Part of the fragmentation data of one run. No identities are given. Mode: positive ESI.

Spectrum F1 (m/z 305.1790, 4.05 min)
- 276.2318   100
- 286.2166   76
- 288.0725   76
- 266.1019   69
- 275.0640   59
- 161.0957   59
- 203.0448   50
- 289.0646   48
- 246.1123   47
- 278.1222   45
- 287.1029   44
- 176.0972   42
- 264.0510   40
- 180.1037   39
- 245.0770   37
- 125.0268   37
- 258.2151   35
- 152.1024   35
- 287.2223   33
- 290.1337   32
- 248.0900   31
- 222.0314   31
- 135.0450   31
- 248.0613   30

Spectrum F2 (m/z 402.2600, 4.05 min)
- 384.2728   100
- 338.2701   99
- 356.2831   49
- 342.2546   40
- 385.2721   40
- 362.0288   34
- 296.2555   34
- 320.2557   31
- 321.2603   31
- 242.1090   28
- 360.2770   26
- 370.0568   24
- 303.1029   24
- 236.9447   24
- 366.2644   23
- 357.2804   23
- 357.1819   22
- 339.2713   21
- 276.9733   20
- 189.0833   20
- 267.1025   18
- 342.1098   18
- 322.2898   17
- 338.2427   17
- 246.1495   16
- 314.0836   16
- 342.0914   16
- 278.2591   15

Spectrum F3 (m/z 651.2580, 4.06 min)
- 396.0645   100
- 330.1908   98
- 397.0913   96
- 459.1018   93
- 521.2709   84
- 605.1315   73
- 633.2644   73
- 636.1932   69
- 135.0480   69
- 300.1247   66
- 634.1310   65
- 346.1038   63
- 522.2986   63
- 311.1004   62
- 205.0529   62
- 241.1323   59
- 138.0883   54
- 153.0552   54
- 505.0927   53
- 506.1593   52
- 561.1075   51
- 487.0990   51
- 133.0201   50
- 533.1160   50
- 340.0962   50
- 469.0793   49
- 543.0903   49
- 519.1530   49

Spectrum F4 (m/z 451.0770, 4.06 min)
- 351.1747   100
- 435.2684   70
- 308.1091   52
- 352.1593   44
- 423.0695   42
- 362.0731   41
- 289.1118   39
- 434.1176   38
- 243.0624   38
- 353.1998   37
- 363.0743   36
- 211.0521   33
- 423.2875   31
- 436.1392   31
- 205.0511   29
- 299.0459   28
- 346.1031   28
- 407.0671   28
- 434.3087   27
- 391.0633   27
- 194.1167   26
- 321.2190   24
- 409.1543   24
- 288.0642   23
- 220.9913   23
- 301.1114   23
- 434.1627   23

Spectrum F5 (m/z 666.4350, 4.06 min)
- 382.2168   100
- 651.2349   22
- 383.2219   20
- 360.1150   13
- 520.1071   12
- 314.3588   12
- 187.0454   12
- 649.2778   12
- 291.1678   11
- 304.0400   10
- 517.2026   10
- 552.1930   10
- 141.0491   10
- 148.0435   10
- 632.2733   10
- 434.1238   10
- 205.0493   9
- 632.1817   9
- 403.0623   8
- 243.1115   8
- 330.1657   8
- 444.0764   8
- 298.1096   8
- 647.3184   8
- 495.1355   7
- 567.1985   7
- 650.3526   7
- 393.1300   7

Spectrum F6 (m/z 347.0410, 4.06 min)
- 304.0541   100
- 305.0580   83
- 329.0651   59
- 263.9921   56
- 282.2372   54
- 307.0718   45
- 161.1081   43
- 316.0799   42
- 282.2508   40
- 303.0486   37
- 323.0964   36
- 329.1263   36
- 256.0631   33
- 303.1649   31
- 290.2218   31
- 208.9633   30
- 330.2039   30
- 330.1333   30
- 309.0571   29
- 305.1390   29
- 331.0866   28
- 288.1676   28
- 288.2054   28

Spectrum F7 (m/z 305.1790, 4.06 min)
- 262.1515   100
- 163.0362   97
- 211.0503   78
- 288.0212   74
- 229.0510   72
- 222.0773   70
- 229.0863   66
- 263.0750   60
- 207.1004   56
- 261.0381   56
- 193.0464   55
- 276.2376   53
- 287.0244   50
- 207.0084   50
- 219.0593   48
- 229.1391   47
- 289.0621   44
- 289.0951   44
- 244.2462   44
- 248.1213   43

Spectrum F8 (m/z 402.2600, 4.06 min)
- 384.2735   100
- 338.2694   82
- 244.1113   70
- 356.2765   64
- 120.0817   43
- 278.2449   42
- 296.2623   40
- 366.2627   39
- 342.2604   38
- 370.0547   38
- 208.1318   34
- 362.0276   33
- 385.2730   31
- 276.9608   31
- 298.0643   30
- 230.0968   27
- 306.2420   26
- 297.2617   24
- 232.1014   24
- 256.1848   23
- 387.0736   23
- 363.0373   22
- 388.1081   22
- 208.0600   21
- 236.9475   21
- 373.2054   20
- 384.1827   19
- 321.0047   18

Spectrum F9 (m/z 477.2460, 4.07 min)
- 308.1821   100
- 477.2498   68
- 394.1003   33
- 231.0990   30
- 346.1261   26
- 216.1032   26
- 292.2268   22
- 398.2551   22
- 339.0956   19
- 459.1707   17
- 435.2816   17
- 396.1053   16
- 361.0851   16
- 205.0518   15
- 330.1863   15
- 120.0754   15
- 365.1010   15
- 406.1998   15
- 415.2704   14
- 434.1006   14
- 233.1219   14
- 405.1333   14
- 448.2861   13
- 315.2030   13
- 461.2594   13
- 350.1135   13
- 459.1995   13
- 406.0725   12

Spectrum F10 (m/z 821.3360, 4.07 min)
- 262.1050   100
- 180.0645   85
- 505.1152   78
- 591.1310   70
- 501.1186   66
- 393.1154   58
- 288.1124   58
- 382.0981   57
- 140.0676   56
- 546.1337   55
- 498.1890   53
- 154.0840   51
- 509.1213   50
- 109.0663   49
- 632.1414   49
- 379.0775   48
- 248.0875   47
- 803.2441   45
- 102.0601   45
- 431.0994   44
- 175.0665   43
- 623.1722   42
- 181.0786   41
- 696.1633   40
- 506.1096   39
- 704.2131   38
- 742.1944   38
- 598.1120   37

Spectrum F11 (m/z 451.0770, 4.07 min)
- 124.0392   100
- 319.0970   77
- 436.2717   76
- 336.1430   67
- 434.2188   64
- 193.1215   62
- 212.0531   62
- 348.0638   62
- 308.0930   59
- 434.2761   58
- 308.1077   54
- 296.0426   53
- 420.0998   52
- 435.1816   51
- 282.0793   49
- 281.2216   48
- 281.0818   48
- 372.2177   45
- 406.1451   44
- 362.0634   42
- 202.0748   41
- 332.1410   41
- 434.1819   41
- 335.3323   41
- 157.0989   40
- 185.0960   39
- 204.0236   38
- 320.1086   38

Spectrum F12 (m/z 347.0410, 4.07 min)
- 282.2433   100
- 240.1075   51
- 328.2480   48
- 330.1775   34
- 305.1175   31
- 291.0995   29
- 302.1400   29
- 329.0621   28
- 330.1406   28
- 290.1571   26
- 304.0573   26
- 300.2533   26
- 288.1610   25
- 262.1503   23
- 195.0427   22
- 254.0918   22
- 105.0727   21
- 305.0678   20
- 276.1555   19
- 331.0694   18
- 187.0687   17
- 323.0868   17
- 332.0894   16

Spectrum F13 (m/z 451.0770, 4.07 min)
- 433.2039   100
- 124.0369   54
- 388.2655   53
- 341.0972   50
- 408.1434   47
- 82.0714   45
- 436.1760   44
- 374.1029   44
- 238.0226   39
- 437.1106   38
- 155.0883   36
- 193.1121   36
- 434.1944   36
- 190.0885   34
- 109.1022   33
- 425.0860   32
- 392.1571   32
- 125.0481   31
- 239.0459   31
- 264.2201   29
- 262.1195   27
- 334.0744   26
- 337.0691   25
- 434.1581   25
- 366.1558   25
- 391.2696   25
- 434.1047   24
- 338.1661   24

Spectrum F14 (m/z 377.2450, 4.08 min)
- 294.2430   100
- 358.2592   81
- 312.2535   80
- 330.2637   55
- 340.2484   54
- 295.2456   26
- 276.2321   26
- 359.2623   23
- 313.2565   20
- 341.2511   15
- 322.2371   15
- 331.2671   14
- 264.2325   12
- 278.2474   11
- 277.2330   9
- 296.2534   8
- 282.2427   8
- 266.2472   6
- 310.2382   6
- 239.2006   5
- 323.2389   5
- 304.2269   5
- 293.2105   4
- 104.0343   4
- 152.1437   4
- 147.1165   3
- 305.2159   3
- 360.2641   3

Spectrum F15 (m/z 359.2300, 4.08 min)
- 312.2540   100
- 294.2430   79
- 340.2487   46
- 313.2574   23
- 276.2328   22
- 295.2463   19
- 322.2380   13
- 341.2506   11
- 277.2350   5
- 278.2476   4
- 314.2582   3
- 304.2272   3
- 296.2515   3
- 323.2397   3
- 342.2566   2
- 147.1175   2
- 264.2316   1
- 239.2000   1
- 148.1143   1
- 266.2476   1
- 133.1019   1
- 287.2008   1
- 305.2138   1

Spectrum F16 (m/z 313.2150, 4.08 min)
- 294.2428   100
- 276.2319   20
- 295.2462   20
- 296.2549   7
- 277.2355   5
- 266.2473   5
- 282.2419   3
- 148.1143   2
- 278.2477   2
- 264.2291   2

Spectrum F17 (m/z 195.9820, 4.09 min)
- 181.0190   100
- 182.0233   10
- 152.0140   9
- 180.0695   8
- 126.0869   5
- 170.1044   4
- 181.1034   4
- 168.0820   4
- 181.0639   4
- 169.1058   3
- 128.0629   3
- 178.0443   2
- 169.0690   2
- 171.0807   2
- 179.0825   2
- 141.0674   2
- 184.0847   2
- 157.1042   2
- 129.0679   2
- 165.0680   2
- 134.0353   2
- 152.0623   2

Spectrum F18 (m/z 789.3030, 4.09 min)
- 166.0513   100
- 397.0918   100
- 480.0945   81
- 248.0904   81
- 587.1209   79
- 772.2073   76
- 140.0685   73
- 487.0629   70
- 615.1232   69
- 423.0671   66
- 726.1821   64
- 773.2147   60
- 424.0703   58
- 771.1945   57
- 561.1398   56
- 489.0717   53
- 606.1553   52
- 481.0735   52
- 487.0921   50
- 463.0681   47
- 523.1879   45
- 368.1416   45
- 727.1976   44
- 349.1041   43
- 544.1160   42
- 495.0926   42
- 407.0771   41
- 367.0856   41

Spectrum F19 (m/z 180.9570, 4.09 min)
- 152.0163   100
- 153.0199   31
- 166.0492   22
- 167.0766   21
- 140.0518   20
- 153.0538   20
- 152.0623   19
- 164.0689   17
- 165.0714   16
- 139.0510   13
- 136.0203   12
- 154.0100   11
- 134.0023   11
- 128.0654   9
- 166.0621   9
- 143.0688   9
- 125.0031   8
- 142.0720   7
- 98.9585   7
- 84.0829   7
- 97.0525   7
- 147.1015   6
- 162.0281   6
- 86.0595   6
- 156.0709   6
- 166.0761   6

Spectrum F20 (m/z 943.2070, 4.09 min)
- 581.0394   100
- 525.0421   67
- 887.0708   47
- 553.0380   46
- 915.0726   40
- 563.0279   39
- 497.0163   38
- 916.0684   36
- 582.0417   33
- 859.0745   30
- 860.0848   26
- 555.0526   22
- 376.2599   21
- 609.0349   21
- 583.0551   20
- 497.0509   19
- 376.2780   18
- 497.9904   17
- 509.0562   17
- 888.0788   17
- 526.0474   16
- 358.2576   14
- 553.0046   14
- 507.0383   11
- 599.0366   11
- 621.0313   11
- 554.0473   10
- 637.0305   10

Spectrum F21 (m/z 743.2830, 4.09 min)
- 611.1871   100
- 461.0861   46
- 458.0911   41
- 486.1487   39
- 274.1024   37
- 522.1975   37
- 587.1262   37
- 380.1150   36
- 501.1147   35
- 543.1099   34
- 166.0502   33
- 458.0689   31
- 208.0613   31
- 502.1093   30
- 572.1996   30
- 340.1193   29
- 533.1579   29
- 561.1420   29
- 248.0926   28
- 308.0927   28
- 397.0978   28
- 384.1414   27
- 485.1047   26
- 488.1229   26
- 433.1029   26
- 618.1646   26
- 461.1189   26
- 109.0646   26

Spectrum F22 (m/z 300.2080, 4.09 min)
- 282.2419   100
- 264.2334   34
- 283.2442   16
- 265.2384   9
- 286.2161   7
- 282.1151   7
- 255.0247   5
- 105.0719   5
- 276.2328   5
- 180.1388   5
- 254.2494   5
- 283.1228   4
- 284.0702   4
- 285.0895   4
- 203.1065   4
- 204.0718   4
- 113.0974   4
- 283.0682   4
- 281.2704   4
- 207.1728   4
- 203.0650   4
- 259.0859   3
- 275.0889   3
- 236.2332   3
- 164.0579   3

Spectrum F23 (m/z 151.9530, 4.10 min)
- 127.0629   100
- 137.0579   92
- 115.0542   70
- 150.0469   63
- 110.0142   56
- 124.0182   56
- 98.0595   50
- 128.0662   50
- 94.0734   41
- 93.0709   38
- 123.0398   36
- 97.0168   34
- 139.0625   34
- 125.0562   33

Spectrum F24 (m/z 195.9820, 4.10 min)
- 181.0184   100
- 180.0655   24
- 152.0170   21
- 182.0190   12
- 182.0676   12
- 178.0866   11
- 181.0600   10
- 169.0518   8
- 181.1076   8
- 180.0889   7
- 117.0762   7
- 183.0117   7
- 154.0071   6
- 170.0772   6
- 141.0698   6
- 153.0714   4
- 181.0451   4
- 181.0969   4
- 138.0879   4
- 178.1241   4
- 95.0850   4
- 135.1035   4
- 150.0917   4
- 163.0614   4
- 181.1196   4

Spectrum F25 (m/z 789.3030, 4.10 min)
- 397.0899   100
- 248.0915   88
- 166.0490   81
- 423.0721   75
- 140.0693   68
- 274.1047   61
- 772.2000   55
- 771.1985   51
- 589.1384   49
- 480.0988   44
- 109.0639   43
- 654.1582   42
- 135.0430   42
- 754.1830   40
- 435.0731   40
- 636.1525   40
- 369.0953   38
- 587.1213   37
- 561.1391   37
- 468.1760   36
- 726.1757   36
- 501.1214   36
- 606.1531   34
- 367.0793   34
- 249.0937   34
- 377.0660   34
- 394.0638   33
- 83.0480   30

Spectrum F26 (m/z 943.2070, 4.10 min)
- 581.0374   100
- 525.0487   74
- 553.0432   64
- 915.0723   48
- 497.0198   48
- 859.0766   35
- 563.0215   34
- 582.0399   32
- 507.0399   26
- 554.0432   25
- 916.0720   23
- 888.0746   23
- 526.0483   20
- 469.0195   19
- 583.0422   19
- 376.2690   18
- 860.0836   18
- 887.0784   17
- 609.0288   16
- 535.0342   16
- 565.0303   15
- 637.0311   14
- 555.0479   13
- 537.0393   12
- 497.0572   12
- 831.0938   12
- 832.0859   11
- 564.0391   10

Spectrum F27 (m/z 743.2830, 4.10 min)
- 248.0907   100
- 611.1894   61
- 288.1223   49
- 166.0494   48
- 726.2430   42
- 476.1007   38
- 140.0692   38
- 728.2771   36
- 264.1623   35
- 297.0784   34
- 560.1344   34
- 109.0662   33
- 407.0658   32
- 726.1915   31
- 637.2144   30
- 145.0514   30
- 154.0854   29
- 489.1097   28
- 306.1417   28
- 376.2731   28
- 588.1272   27
- 562.1429   27
- 351.0885   26
- 367.0748   26
- 578.1591   25
- 403.2646   25
- 478.1060   25
- 452.0948   25

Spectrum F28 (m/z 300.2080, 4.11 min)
- 282.2419   100
- 264.2322   45
- 281.2684   25
- 283.2436   19
- 282.0392   19
- 281.0481   16
- 262.0194   14
- 182.1162   13
- 215.0694   11
- 257.0829   10
- 255.1030   9
- 283.0600   9
- 242.0949   9
- 240.2988   9
- 245.0677   9
- 131.0844   8
- 255.1701   8
- 272.1216   8
- 252.2355   8
- 245.0807   8
- 284.0557   8
- 135.1191   7

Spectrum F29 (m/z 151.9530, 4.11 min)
- 150.0482   100
- 110.0950   83
- 128.0510   73
- 99.0674   58
- 137.0679   56
- 139.0665   55
- 136.0377   51
- 125.0272   46
- 127.0513   40
- 72.9426   39
- 128.0651   36
- 124.0236   32
- 126.0502   32
- 94.0507   28

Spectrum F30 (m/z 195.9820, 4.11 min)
- 178.0859   100
- 181.0175   39
- 180.0647   18
- 134.0996   12
- 179.0914   12
- 152.0146   11
- 150.0902   9
- 167.0805   9
- 181.0316   6
- 143.0873   5
- 177.0574   5
- 152.0582   5
- 180.0830   5
- 182.0206   4
- 183.0165   4
- 152.1455   4
- 179.0745   4
- 168.0574   4
- 180.1786   3
- 107.0378   3
- 180.0536   3
- 114.9511   3
- 162.0216   3
- 181.0781   3
- 79.0415   3
- 182.1503   3
- 141.0170   3
- 155.9737   3

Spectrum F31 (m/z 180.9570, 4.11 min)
- 152.0158   100
- 140.0486   85
- 166.0478   73
- 166.0771   49
- 98.9614   45
- 164.0730   39
- 155.0907   37
- 164.0437   34
- 147.1253   23
- 169.0644   23
- 136.0847   22
- 165.0674   20
- 167.0629   19
- 154.1595   19
- 162.0437   18
- 138.0371   18
- 144.0214   17
- 179.0792   16
- 168.1580   15
- 141.9527   14
- 156.0796   14
- 139.9912   14
- 141.9844   13
- 168.0673   13
- 168.0902   13

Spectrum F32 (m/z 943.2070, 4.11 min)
- 581.0407   100
- 525.0508   60
- 553.0366   40
- 497.0173   36
- 582.0407   36
- 583.0559   31
- 859.0812   31
- 554.0425   30
- 563.0388   27
- 469.0267   26
- 915.0656   26
- 887.0727   25
- 507.0352   24
- 916.0891   21
- 565.0285   20
- 860.0795   19
- 376.2666   18
- 555.0607   15
- 888.0791   14
- 497.0462   13
- 831.0789   13
- 526.0608   12
- 509.0561   11
- 566.0439   11
- 563.0084   11
- 358.2577   11
- 915.1039   11
- 748.1925   11

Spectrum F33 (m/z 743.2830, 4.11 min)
- 613.1884   100
- 220.0355   94
- 248.0891   88
- 709.2766   78
- 393.0944   75
- 448.1581   74
- 382.2161   67
- 420.1603   65
- 187.0803   65
- 274.1098   47
- 248.0195   47
- 496.2021   47
- 543.1608   46
- 728.1853   45
- 151.0734   45
- 522.1988   45
- 683.3215   44
- 535.1402   44
- 242.1687   43
- 268.0830   42
- 312.0841   42
- 611.1848   42
- 667.2748   41
- 726.2339   41
- 220.0257   41
- 573.2999   40
- 391.1454   39
- 296.0933   39

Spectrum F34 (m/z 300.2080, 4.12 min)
- 282.2429   100
- 264.2333   51
- 253.2346   48
- 283.0544   42
- 281.2677   40
- 242.1741   39
- 254.1747   27
- 224.1662   27
- 257.1152   25
- 271.0497   25
- 200.1653   23
- 281.0925   22
- 257.0819   22
- 283.2431   21
- 220.1555   21
- 175.0872   21
- 283.1233   20
- 284.1803   20
- 239.0553   20
- 284.0506   20
- 161.0621   19
- 281.0443   18
- 123.1149   18
- 275.0669   17
- 225.0438   17
- 282.1109   16

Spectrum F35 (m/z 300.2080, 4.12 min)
- 282.2420   100
- 221.1277   25
- 182.1554   24
- 282.0504   23
- 253.2335   23
- 188.1488   21
- 242.1660   20
- 264.2337   18
- 284.1824   18
- 266.1747   17
- 282.1792   17
- 276.2241   16
- 95.0856   16
- 242.1846   15
- 200.1611   14
- 283.2464   13
- 240.1096   13
- 224.1689   13
- 283.0591   13
- 242.1507   12
- 273.1245   12
- 275.0495   12

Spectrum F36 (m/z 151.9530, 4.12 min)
- 114.0488   100
- 126.0492   84
- 115.0558   55
- 96.0844   50
- 110.0321   49
- 106.0729   43
- 136.0808   38
- 94.0666   37
- 109.0677   37
- 90.0376   35
- 86.0163   33
- 112.0129   32
- 150.0475   31
- 137.0243   28
- 93.0701   27
- 107.0530   27
- 79.0556   26
- 96.0751   25

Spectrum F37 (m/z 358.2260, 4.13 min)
- 312.2536   100
- 294.2426   72
- 340.2482   45
- 276.2316   20
- 313.2560   19
- 295.2447   15
- 322.2374   13
- 341.2509   10
- 277.2300   6
- 278.2472   5
- 304.2259   4
- 323.2377   3
- 296.2525   3
- 314.2580   3
- 264.2336   2
- 133.1012   2
- 258.2206   2
- 95.0849   2
- 259.2063   2
- 104.0347   2
- 282.2426   2
- 339.2691   1
- 287.2003   1
- 109.1019   1
- 105.0675   1
- 161.0953   1
- 305.2101   1
- 150.1279   1

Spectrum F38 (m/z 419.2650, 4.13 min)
- 354.2642   100
- 372.2747   98
- 400.2697   97
- 336.2535   48
- 294.2422   35
- 355.2674   31
- 401.2729   30
- 373.2778   29
- 312.2527   27
- 358.2584   16
- 382.2584   14
- 337.2558   14
- 338.2675   13
- 276.2318   11
- 340.2497   11
- 295.2441   10
- 376.2694   9
- 342.2632   8
- 253.2163   8
- 313.2542   8
- 322.2376   8
- 356.2730   6
- 264.2321   6
- 278.2471   6
- 251.1999   6
- 323.2310   5
- 239.1995   5
- 374.2808   5

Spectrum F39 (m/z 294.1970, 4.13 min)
- 276.2324   100
- 278.2474   30
- 277.2350   24
- 266.2472   18
- 258.2225   8
- 276.0883   7

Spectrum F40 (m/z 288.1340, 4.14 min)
- 242.1734   100
- 224.1644   77
- 270.1721   37
- 200.1646   34
- 205.0479   28
- 182.1561   26
- 225.1678   21
- 243.1781   20
- 271.1805   17
- 259.0304   17
- 182.1448   15
- 228.1568   13
- 164.1451   13
- 246.1743   13
- 147.1163   12
- 163.0353   12
- 148.1165   11
- 274.2234   11
- 175.1124   10
- 154.1645   10
- 252.1560   9
- 212.1642   9
- 247.1705   9
- 246.1589   8
- 210.1449   8
- 79.0542   8
- 98.0626   8
- 271.0648   7

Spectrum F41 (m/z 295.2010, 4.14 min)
- 276.2317   100
- 278.2473   34
- 277.2344   20
- 266.2474   18
- 278.1019   15
- 279.2503   9
- 258.2213   7

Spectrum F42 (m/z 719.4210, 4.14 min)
- 372.1584   100
- 170.0405   57
- 214.0243   50
- 144.0240   22
- 214.0379   20
- 373.1648   14
- 271.0494   13
- 215.0314   11
- 354.1516   10
- 586.1462   10
- 678.3242   9
- 171.0445   8
- 283.0524   8
- 87.1008   8
- 280.1512   7
- 406.1361   7
- 476.1001   7
- 478.0327   6
- 623.2525   6
- 195.0710   6
- 374.1638   5
- 491.1230   5
- 239.0643   5
- 170.8687   5
- 330.1511   5
- 232.0387   5
- 674.3502   5
- 604.1983   5

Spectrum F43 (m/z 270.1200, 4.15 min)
- 243.0642   100
- 217.0440   73
- 224.1623   71
- 244.0639   68
- 182.1514   60
- 270.1228   58
- 228.0632   55
- 255.0278   49
- 187.0381   46
- 142.0779   46
- 210.1494   40
- 256.0592   38
- 253.0503   35
- 227.0664   35
- 252.0714   35
- 245.0436   35
- 252.2327   33
- 224.1500   30
- 157.0242   29
- 192.1331   29
- 185.0639   29
- 241.0782   28
- 228.1025   28
- 242.0885   28
- 255.1111   27
- 246.0795   27
- 108.0835   26
- 186.1022   26

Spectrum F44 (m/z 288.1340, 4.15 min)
- 205.0499   100
- 242.1754   43
- 163.0403   31
- 182.1516   26
- 224.1635   21
- 177.0540   21
- 271.0602   16
- 225.1647   13
- 260.1306   13
- 243.0694   12
- 231.0290   11
- 242.1148   11
- 272.0893   10
- 270.1699   10
- 206.0510   9
- 91.0521   9
- 243.0559   9
- 147.1162   8
- 215.0687   8
- 164.1458   8
- 270.1208   8
- 243.1812   8
- 229.0502   8
- 187.0397   7
- 230.1413   7
- 228.1529   7

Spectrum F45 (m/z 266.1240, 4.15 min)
- 224.1649   100
- 248.0945   74
- 147.1163   49
- 238.0673   41
- 136.0755   40
- 206.1518   38
- 182.1579   33
- 138.1317   33
- 133.0996   30
- 252.2368   29
- 207.1115   28
- 135.1151   28
- 266.1262   26
- 211.1428   26
- 195.0797   23
- 178.0754   22
- 250.2173   20
- 250.1033   20
- 221.1736   20
- 252.1590   20
- 108.0814   20
- 182.1461   20

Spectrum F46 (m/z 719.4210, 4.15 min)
- 372.1606   100
- 214.0309   51
- 170.0416   35
- 373.1608   31
- 604.1788   17
- 271.0504   14
- 534.1375   14
- 399.1356   13
- 154.0851   12
- 547.2162   11
- 286.1065   11
- 315.0985   11
- 374.1808   10
- 436.1688   10
- 480.1622   9
- 519.2252   9
- 601.2212   9
- 676.2601   9
- 357.1310   9
- 565.2413   9
- 374.1273   9
- 563.1506   9
- 481.2444   8
- 276.0492   8
- 292.1403   8
- 328.1246   8
- 471.1807   7
- 203.1063   7

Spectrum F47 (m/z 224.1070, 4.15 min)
- 182.1520   100
- 171.0761   84
- 208.1330   82
- 199.1185   73
- 185.0661   72
- 224.1075   69
- 147.1160   66
- 186.0712   46
- 199.0673   42
- 164.1371   36
- 179.0791   35
- 108.0845   34
- 199.0901   34
- 141.0722   32
- 169.0626   32
- 157.0253   29
- 181.1021   29
- 200.0714   28
- 209.1290   28
- 142.0783   25
- 207.0642   25

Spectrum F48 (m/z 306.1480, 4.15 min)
- 290.2451   100
- 242.1741   84
- 288.1914   54
- 260.1521   50
- 260.1863   49
- 292.1107   40
- 243.1749   40
- 267.0808   39
- 289.0702   36
- 107.0837   34
- 291.1698   34
- 289.1204   33
- 152.1401   32
- 292.2309   32
- 281.0749   31
- 224.1663   29
- 224.1234   29

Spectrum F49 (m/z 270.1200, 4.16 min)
- 243.0623   100
- 255.0687   36
- 242.0811   30
- 214.0595   29
- 253.0514   27
- 242.1168   26
- 169.1052   24
- 217.0486   24
- 209.0894   24
- 254.0404   22
- 210.1456   22
- 224.1577   20
- 241.0990   18
- 243.1038   18
- 244.0659   18
- 213.0870   18
- 215.0688   18
- 187.0366   18
- 187.0482   18

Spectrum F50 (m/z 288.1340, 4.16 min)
- 205.0492   100
- 242.1743   90
- 243.1800   31
- 271.0590   30
- 224.1612   26
- 163.0393   18
- 105.0719   18
- 91.0553   17
- 182.1558   17
- 260.1310   17
- 270.1682   17
- 197.1352   16
- 206.0530   16
- 261.0417   15
- 259.0822   15
- 269.0522   14
- 196.1350   13
- 273.0735   13
- 270.1204   13
- 247.0562   12
- 270.1093   12
- 146.0940   11
- 177.0542   11

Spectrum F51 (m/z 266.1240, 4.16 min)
- 220.1356   100
- 178.1216   94
- 220.1231   89
- 110.0626   85
- 238.1480   72
- 136.0763   62
- 237.0979   59
- 247.0641   53
- 95.0891   41
- 224.1560   41
- 224.1684   41
- 182.1544   40
- 202.1231   38
- 234.1445   37
- 161.0995   37
- 222.1328   35
- 133.1042   35
- 248.0953   34
- 196.1328   33
- 248.2362   33
- 250.0433   31
- 252.1119   31
- 195.0389   30
- 241.0738   30
- 239.1033   30

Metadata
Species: Lecanicillium psalliotae
Acquired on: Xevo TQ MS
Strain: H35
Medium: brown rice
Data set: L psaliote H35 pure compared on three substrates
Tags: Hyperparasite fungi
